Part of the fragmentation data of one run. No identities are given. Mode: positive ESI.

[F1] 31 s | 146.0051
# major (>20%)
71.927 77.000 86.004 86.993 90.931 95.008 104.016 108.960 116.006 134.921
# minor (<20%)
95.998 104.907 126.930 136.915

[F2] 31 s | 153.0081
# major (>20%)
97.007 110.019 140.979 141.017
# minor (<20%)
72.930 78.997 79.019 91.991 100.006 104.994 108.955 109.010 111.021 115.017 118.013 122.967 123.009 123.976 124.873 140.960 141.984

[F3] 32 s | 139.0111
# major (>20%)
78.995 88.992 97.004 104.961 109.014 118.015
# minor (<20%)
73.935 79.024 89.901 102.988 108.988 109.959 115.017 123.974 125.955 127.003

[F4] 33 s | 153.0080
# major (>20%)
78.995 97.007 110.018 140.975
# minor (<20%)
76.964 90.982 92.005 101.016 102.909 104.955 107.962 108.956 108.991 122.972 123.007 123.971 141.015 142.993 143.009 150.964

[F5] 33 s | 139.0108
# major (>20%)
78.997 97.008
# minor (<20%)
77.986 79.022 86.987 88.984 90.980 91.954 95.011 118.017 122.967 123.980 125.971 127.024 136.925

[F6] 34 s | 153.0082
# major (>20%)
78.995 97.007 123.006
# minor (<20%)
79.024 88.952 88.990 99.001 101.015 104.956 104.994 108.994 110.018 120.988 125.085 127.005 132.011 134.948 140.923 140.978 141.019 148.987

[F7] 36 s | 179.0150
# major (>20%)
101.003 134.955 140.011 152.966 159.007
# minor (<20%)
72.938 79.017 86.993 90.943 95.006 97.008 102.004 107.005 110.008 112.981 118.926 119.022 124.967 134.058 136.931 138.963 139.921 142.156 142.972 143.984 150.950 158.973 174.985

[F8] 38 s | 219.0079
# major (>20%)
143.984 159.005
# minor (<20%)
70.958 72.937 79.021 81.014 90.947 93.067 97.006 98.965 99.003 102.914 107.987 117.018 118.919 121.007 125.976 130.920 134.955 137.949 138.943 140.994 148.953 152.966 153.924 168.959 201.000 219.010

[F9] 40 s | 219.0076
# major (>20%)
143.982 159.007
# minor (<20%)
72.937 79.021 87.906 97.009 99.004 117.013 120.002 120.024 122.982 125.973 128.049 130.931 134.956 138.952 140.994 145.980 152.966 154.949 168.938 168.963 178.948 196.946 219.011

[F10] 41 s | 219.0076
# major (>20%)
134.955 140.994 143.984 159.006
# minor (<20%)
79.019 80.991 90.945 97.009 99.003 101.006 105.915 107.959 108.957 119.940 122.984 143.929 144.969 146.947 150.950 152.964 157.011 158.958 161.995 178.944 188.946 196.953 200.999 206.069

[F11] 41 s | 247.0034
# major (>20%)
143.010 143.982 159.006 186.927 187.002
# minor (<20%)
90.903 91.899 99.005 124.009 125.002 125.975 126.924 129.077 140.999 153.894 166.026 167.989 168.918 168.992 171.902 171.980 172.903 176.974 177.013 178.100 185.009 189.908 231.914

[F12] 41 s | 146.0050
# major (>20%)
85.998 86.991 87.996 90.948 95.010 95.998 104.010 107.926 108.959 116.005 116.911 135.922
# minor (<20%)
70.958 71.929 129.984 134.918 136.915

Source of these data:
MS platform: Maxis II HD Bruker q-TOF
Run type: blank
Study: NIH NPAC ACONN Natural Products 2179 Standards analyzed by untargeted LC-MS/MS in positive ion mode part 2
